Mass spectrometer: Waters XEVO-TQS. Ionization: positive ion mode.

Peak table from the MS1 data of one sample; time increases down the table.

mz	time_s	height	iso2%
338.215	1217	5.4e6	-
165.273	1220	5.2e6	-
209.757	1220	4.6e6	-
145.624	1223	5.4e6	-
210.077	1223	4.6e6	-
363.753	1227	5.6e6	-
185.243	1230	5.7e6	-
210.141	1230	5.1e6	-
337.959	1230	4.2e6	-
216.925	1236	5.2e6	-
167.129	1236	5.1e6	-
336.999	1236	5.0e6	-
114.069	1236	5.0e6	-
211.869	1239	4.7e6	-
247.072	1242	5.6e6	-
242.591	1242	5.4e6	-
164.121	1246	5.1e6	-
312.933	1246	5.0e6	-
203.164	1249	4.5e6	-
200.220	1252	5.4e6	-
363.945	1252	5.3e6	-
313.957	1252	5.1e6	-
274.594	1258	4.9e6	-
253.024	1261	4.9e6	-
150.360	1268	5.2e6	-
204.188	1277	4.9e6	-
253.088	1280	4.7e6	-
216.669	1284	5.6e6	-
91.155	1296	5.2e6	-
246.816	1299	5.6e6	-
168.089	1299	5.0e6	-
167.961	1306	5.5e6	-
143.639	1318	5.6e6	-
112.149	1328	5.3e6	-
228.958	1337	5.5e6	-
436.847	1350	5.7e6	-
333.415	1356	5.1e6	-
331.623	1366	5.8e6	-
252.704	1375	5.7e6	-
246.752	1388	5.4e6	-
186.779	1397	5.3e6	-
344.936	1401	5.5e6	-
228.894	1404	5.7e6	-
155.160	1413	5.3e6	-
246.944	1426	5.1e6	-
278.946	1426	4.8e6	-
436.975	1432	5.7e6	-
436.911	1432	5.6e6	-
346.088	1435	5.7e6	-
143.576	1439	5.4e6	-
176.986	1442	5.7e6	-
252.896	1445	5.6e6	-
332.839	1448	5.5e6	-
90.771	1451	5.4e6	-
333.415	1451	4.8e6	-
346.152	1454	5.2e6	-
167.833	1454	5.2e6	-
304.804	1470	5.7e6	-
165.721	1473	5.2e6	-
154.968	1477	5.4e6	-
228.766	1480	5.0e6	-
326.694	1486	5.5e6	-
